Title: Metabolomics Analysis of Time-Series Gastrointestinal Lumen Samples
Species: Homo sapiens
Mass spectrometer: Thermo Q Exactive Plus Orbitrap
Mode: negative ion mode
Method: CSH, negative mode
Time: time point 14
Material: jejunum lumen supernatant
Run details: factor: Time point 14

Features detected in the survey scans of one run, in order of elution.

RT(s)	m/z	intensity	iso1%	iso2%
21	169.8322	1.6e5	-	-
22	162.8373	6.1e5	-	-
22	160.8402	5.1e5	-	-
22	128.0335	3.0e5	-	-
22	134.8635	2.7e5	-	-
22	135.0341	2.1e5	-	-
22	198.9526	1.8e5	-	-
22	127.8955	1.5e5	-	-
22	123.9002	8.8e5	-	-
22	529.1323	8.3e5	-	-
22	373.0214	7.8e5	-	-
22	333.0268	7.3e5	-	-
22	195.0282	7.2e5	-	-
22	161.0226	6.6e5	-	-
22	258.0063	6.1e5	-	-
22	293.0652	5.6e5	-	-
22	237.0389	5.3e5	-	-
22	495.0582	5.3e5	-	-
22	378.0815	5.1e5	-	-
22	132.8660	4.9e5	-	-
22	176.0385	4.5e5	-	-
22	499.1215	3.8e5	-	-
22	227.0540	3.5e5	-	-
22	173.9849	3.4e5	-	-
22	241.1178	3.1e5	-	-
22	246.0065	3.1e5	-	-
22	366.0806	2.9e5	-	-
22	298.9853	2.7e5	-	-
22	295.0807	2.6e5	-	-
22	409.1120	2.6e5	-	-
22	239.0541	2.5e5	-	-
22	181.0489	2.4e5	-	-
22	351.0709	2.3e5	-	-
22	197.0438	2.2e5	-	-
22	115.0019	2.2e5	-	-
22	383.0963	2.2e5	-	-
22	147.0281	2.2e5	-	-
22	275.0545	2.0e5	-	-
22	291.0497	2.0e5	-	-
22	431.0963	1.9e5	-	-
22	185.0437	1.7e5	-	-
23	349.1174	1.0e6	18	-
23	437.1430	9.7e5	-	-
23	317.0318	9.6e5	-	-
23	244.9747	9.4e5	-	-
23	285.0060	7.5e5	-	-
23	301.0008	7.1e5	-	-
23	277.0703	5.9e5	-	-
23	216.9795	5.3e5	-	-
23	209.0441	4.5e5	-	-
23	299.0213	4.4e5	-	-
23	223.0595	4.4e5	-	-
23	125.8983	4.1e5	-	-
23	303.0163	4.0e5	-	-
23	291.0859	3.8e5	-	-
23	265.0704	3.7e5	-	-
23	251.0547	3.5e5	-	-
23	205.0491	3.5e5	-	-
23	274.9853	3.5e5	-	-
23	289.0008	3.4e5	-	-
23	457.0423	3.2e5	-	-
23	221.0434	3.2e5	-	-
23	319.0807	3.1e5	-	-
23	153.0175	3.0e5	-	-
23	253.0703	3.0e5	-	-
23	289.0694	2.8e5	-	-
23	275.1123	2.8e5	-	-
23	212.0922	2.7e5	-	-
23	261.0754	2.7e5	-	-
23	151.0382	2.7e5	-	-
23	313.0007	2.6e5	-	-
23	331.0806	2.5e5	-	-
23	137.0339	2.4e5	-	-
23	305.0648	2.3e5	-	-
23	485.1065	2.2e5	-	-
23	279.0860	2.1e5	-	-
23	321.0963	1.9e5	-	-
23	233.0440	1.9e5	-	-
23	249.0754	1.9e5	-	-
23	357.0267	1.8e5	-	-
23	304.2076	1.8e5	-	-
23	333.0965	1.6e5	-	-
23	237.0755	1.1e5	-	-
23	484.2813	9.9e5	-	-
23	261.0060	8.1e5	-	-
23	297.0058	7.5e5	-	-
23	203.0003	7.5e5	-	-
23	307.0266	7.1e5	-	-
23	297.0423	6.2e5	-	-
23	339.0161	6.1e5	-	-
23	287.0218	5.9e5	-	-
23	315.0164	5.6e5	-	-
23	325.0370	5.5e5	-	-
23	364.9952	4.3e5	-	-
23	556.3287	2.9e5	-	-
23	329.0320	2.8e5	-	-
23	311.0215	2.8e5	-	-
23	323.0213	2.6e5	-	-
23	303.0859	2.6e5	-	-
23	269.0110	2.3e5	-	-
23	275.0218	2.1e5	-	-
23	165.0539	1.9e5	-	-
23	387.1071	1.8e5	-	-
23	352.0842	9.9e5	-	-
23	378.0999	6.7e5	33	-
23	245.1491	5.0e5	-	-
23	186.1119	4.9e5	-	-
23	261.1329	4.3e5	-	-
23	423.0009	4.2e5	-	-
23	116.0746	4.0e5	-	-
23	293.1745	3.8e5	-	-
23	124.5716	3.1e5	-	-
23	563.1378	2.9e5	-	-
23	295.0265	2.8e5	-	-
23	213.1225	1.0e5	-	-
23	447.1273	1.0e5	-	-
23	234.0753	1.0e5	-	-
24	114.9345	9.1e5	-	-
24	325.1826	6.7e5	-	-
24	377.0839	6.0e5	-	-
24	496.2713	5.9e5	-	-
24	116.9327	5.8e5	-	-
24	365.1064	4.9e5	-	-
24	503.1586	4.6e5	-	-
24	401.1281	4.5e5	-	-
24	407.2126	4.0e5	-	-
24	727.3519	3.9e5	-	-
24	329.0635	2.6e5	-	-
24	523.2519	2.6e5	-	-
24	541.1324	1.2e5	-	-
24	341.1071	1.0e6	-	-
24	181.0701	9.4e5	-	-
24	217.0282	9.4e5	-	-
24	253.0915	9.1e5	-	-
24	563.1797	8.1e5	-	-
24	337.1124	7.6e5	-	-
24	497.1065	7.4e5	39	-
24	465.1013	7.3e5	26	-
24	187.0958	6.7e5	-	-
24	373.0485	6.6e5	-	-
24	368.1331	6.1e5	-	-
24	157.0349	5.9e5	-	-
24	467.1170	5.6e5	-	-
24	353.1056	5.5e5	-	-
24	341.0628	5.4e5	-	-
24	495.0906	5.1e5	37	-
24	313.0685	5.1e5	-	-
24	471.1274	4.8e5	-	-
24	381.0786	4.3e5	-	-
24	238.0821	4.2e5	-	-
24	361.0923	4.1e5	-	-
24	377.2710	4.1e5	-	-
24	293.0864	3.7e5	-	-
24	305.0861	3.5e5	-	-
24	505.0891	3.5e5	-	-
24	497.1273	3.2e5	-	-
24	299.0526	3.0e5	-	-
24	239.0758	2.9e5	-	-
24	131.0331	2.6e5	-	-
24	334.0675	2.4e5	-	-
24	463.1224	2.4e5	-	-
24	269.0653	2.1e5	-	-
24	119.0332	2.1e5	-	-
24	277.0913	2.1e5	-	-
24	445.2054	2.0e5	-	-
24	151.0240	1.9e5	-	-
24	139.0052	1.7e5	-	-
24	263.0544	1.7e5	-	-
24	461.1070	1.6e5	-	-
25	307.0808	1.1e6	-	-
25	352.1020	1.1e6	-	-
25	180.0648	6.6e5	-	-
25	211.0179	5.8e5	-	-
25	323.0757	5.1e5	-	-
25	341.0862	4.4e5	-	-
25	263.0758	4.0e5	-	-
25	355.1020	4.0e5	-	-
25	221.0651	3.8e5	-	-
25	311.0540	3.7e5	-	-
25	393.0811	3.5e5	-	-
25	509.1270	2.8e5	-	-
25	143.0332	2.4e5	-	-
25	483.1276	2.3e5	-	-
25	177.0176	2.0e5	-	-
25	283.2628	1.7e5	-	-
25	358.1492	1.6e5	-	-
25	427.1221	1.6e5	-	-
25	445.1118	9.9e4	-	-
25	343.0803	9.9e4	-	-
25	212.0144	9.9e5	16	-
25	349.0910	6.3e5	-	-
25	165.0400	6.1e5	-	-
25	334.0915	5.3e5	-	-
25	157.0852	4.9e5	-	-
25	176.0336	4.3e5	-	-
25	347.0968	3.9e5	-	-
25	211.0822	3.4e5	-	-
25	203.0809	3.3e5	-	-
25	198.0577	2.7e5	-	-
25	287.0755	1.8e5	-	-
25	275.0757	1.5e5	-	-
25	259.0809	1.2e5	-	-
25	147.9447	9.9e4	-	-
25	306.0968	9.8e4	-	-
26	223.0185	9.9e5	-	-
26	126.9995	9.3e5	-	-
26	305.0215	7.8e5	-	-
26	377.0971	4.8e5	-	-
26	379.0818	4.0e5	-	-
26	199.0403	3.9e5	-	-
26	349.0546	3.4e5	-	-
26	138.9857	2.4e5	-	-
26	348.0706	6.9e5	-	-
26	224.0372	1.6e5	-	-
26	130.9424	1.5e5	-	-
26	397.0656	1.5e5	-	-
26	190.0129	1.5e5	-	-
26	325.0908	1.4e5	-	-
26	244.0632	1.4e5	-	-
27	317.0649	8.1e5	-	-
27	546.3028	7.4e5	-	-
27	467.0960	7.0e5	-	-
27	516.2899	3.6e5	-	-
27	485.1430	3.2e5	-	-
27	201.1117	3.1e5	-	-
27	447.2923	3.0e5	-	-
27	415.1017	2.9e5	-	-
27	331.1393	1.9e5	-	-
27	393.1171	1.8e5	-	-
27	164.0699	7.5e5	-	-
27	565.2990	6.5e5	42	-
27	240.1341	5.6e5	-	-
27	225.1592	5.1e5	-	-
27	285.1804	4.9e5	-	-
27	329.2317	4.6e5	-	-
27	199.1323	3.3e5	-	-
27	353.2178	2.9e5	-	-
27	245.1382	2.4e5	-	-
27	459.2213	2.1e5	-	-
27	201.1480	1.1e5	-	-
27	276.1105	9.9e4	-	-
27	580.2899	8.1e5	-	-
27	305.1592	4.8e5	-	-
27	156.9891	3.8e5	-	-
27	549.2313	3.1e5	-	-
27	470.2861	2.5e5	-	-
27	333.0600	2.4e5	-	-
27	327.2159	2.0e5	-	-
27	124.8226	1.9e5	-	-
27	146.0230	1.1e5	-	-
28	784.3879	7.6e5	45	-
28	124.5715	6.8e5	-	-
28	465.3195	6.0e5	24	-
28	612.3101	4.2e5	-	-
28	124.5744	3.4e5	-	-
28	512.3024	3.3e5	-	-
28	195.0648	1.0e5	-	-
28	283.1090	9.3e5	-	-
28	554.3126	5.2e5	-	-
28	211.1323	3.3e5	-	-
28	121.0277	3.2e5	-	-
28	309.1692	2.8e5	-	-
28	377.2710	2.4e5	-	-
28	214.0631	1.3e5	-	-
28	301.0701	1.3e5	-	-
29	293.1744	8.7e5	-	-
29	327.0858	7.5e5	-	-
29	144.0437	3.3e5	-	-
29	509.3094	3.3e5	-	-
29	379.1280	2.6e5	-	-
29	212.0513	2.4e5	-	-
29	285.0753	2.3e5	-	-
29	212.0989	1.4e5	-	-
29	325.0702	1.0e5	-	-
29	285.0390	8.6e5	15	-
29	138.0178	4.0e5	-	-
29	278.0445	2.4e5	-	-
29	468.0997	2.2e5	-	-
29	672.1621	2.2e5	-	-
29	334.9625	1.5e5	-	-
29	299.0546	1.4e5	-	-
29	141.0902	1.4e5	-	-
30	191.0543	4.9e5	-	-
30	341.0859	2.7e5	-	-
30	495.0578	1.7e5	-	-
30	309.0390	1.2e5	-	-
30	215.0314	1.1e5	-	-
30	398.0708	6.3e5	-	-
30	311.0546	5.2e5	21	-
30	513.2869	2.4e5	-	-
30	291.0062	1.1e5	-	-
30	509.1269	1.1e5	-	-
31	551.3023	9.1e5	35	-
31	239.1275	1.8e5	-	-
31	167.0597	4.2e5	-	-
31	273.0755	1.9e5	-	-
31	373.0083	1.1e5	-	-
31	313.1178	1.1e5	-	-
32	155.1060	4.3e5	-	-
32	538.3183	4.1e5	26	-
32	309.2057	3.2e5	-	-
32	549.2859	1.8e5	-	-
32	385.2580	1.6e5	-	-
32	631.3826	1.5e5	-	-
32	152.0335	1.4e5	-	-
32	265.0493	1.1e5	-	-
32	505.0888	1.6e5	-	-
32	347.1977	1.3e5	-	-
32	329.6554	1.2e5	-	-
32	540.3341	6.4e5	34	-
32	212.9257	3.0e5	-	-
32	211.2258	2.2e5	-	-
32	135.0341	1.8e5	-	-
32	485.1066	9.9e4	-	-
33	375.2400	2.2e5	-	-
33	449.2527	2.0e5	-	-
33	402.2592	1.6e5	-	-
33	213.1324	1.4e5	-	-
33	421.2666	1.3e5	-	-
33	174.9521	1.1e6	-	-
33	212.0204	6.8e5	-	-
33	249.1483	4.5e5	-	-
33	351.0705	1.3e5	-	-
34	143.0485	3.9e5	-	-
34	335.2213	3.8e5	26	-
34	427.2346	2.5e5	-	-
34	541.3180	1.6e5	-	-
34	336.9625	1.0e5	-	-
34	213.1357	1.0e5	-	-
34	313.2370	9.2e5	21	-
34	411.2400	2.8e5	-	-
34	693.3676	1.1e5	-	-
34	515.1168	1.0e5	-	-
35	157.1216	1.1e6	8	-
35	169.1217	7.4e5	11	-
36	445.1846	5.5e5	29	-
36	359.1825	1.9e5	-	-
36	315.1950	1.8e5	-	-
36	421.1405	1.6e5	-	-
36	175.9515	1.3e5	-	-
36	474.2603	3.8e5	-	-
36	137.0256	2.0e5	-	-
36	241.1794	1.3e5	-	-
36	381.1643	1.0e5	-	-
36	309.2057	7.4e5	24	-
36	307.1570	1.1e5	-	-
37	429.2504	1.0e6	30	37
37	239.0583	1.7e5	-	-
37	181.1219	1.2e5	-	-
37	393.2736	3.5e5	28	-
37	375.2633	2.8e5	-	-
37	379.1545	1.4e5	-	-
37	418.9112	9.7e4	-	-
38	471.1153	2.7e5	-	-
38	433.2815	1.1e5	-	-
38	499.3077	9.4e5	33	-
38	293.2109	8.5e5	18	-
38	437.2999	5.5e5	30	-
38	377.2803	3.4e5	35	-
38	474.8512	1.2e5	-	-
38	423.2845	1.1e5	-	-
39	359.2687	1.1e6	25	-
39	354.0893	3.6e5	-	-
39	293.1745	2.0e5	-	-
39	259.1357	1.7e5	-	-
39	268.9001	1.0e5	-	-
39	246.9798	1.0e5	-	-
39	212.0200	1.0e6	11	-
39	114.9345	3.4e5	-	-
39	421.2343	1.8e5	-	-
39	202.9858	1.5e5	-	-
39	396.9286	1.4e5	-	-
39	329.2105	1.2e5	-	-
39	370.8667	1.0e5	-	-
40	183.1374	6.0e5	-	-
40	291.1951	3.8e5	28	-
40	132.8661	1.7e5	-	-
40	445.2787	1.7e5	-	-
40	116.9707	1.4e5	-	-
40	287.9101	1.1e5	-	-
40	315.2524	5.6e5	-	-
40	233.9227	2.1e5	-	-
40	207.1374	1.8e5	-	-
40	336.9083	1.3e5	-	-
40	267.1954	1.2e5	-	-
40	537.3235	1.1e5	-	-
40	551.3022	6.2e5	-	-
40	139.0052	2.2e5	-	-
40	374.8928	1.8e5	-	-
40	441.2507	1.5e5	-	-
40	191.1061	1.3e5	-	-
40	434.8592	9.8e4	-	-
41	323.1670	1.0e5	-	-
41	316.9220	9.8e4	-	-
41	279.1622	4.4e5	-	-
41	116.9268	2.0e5	-	-
41	282.2504	1.5e5	-	-
42	123.9003	2.9e5	-	-
42	271.2266	1.7e5	-	-
42	134.8633	1.3e5	-	-
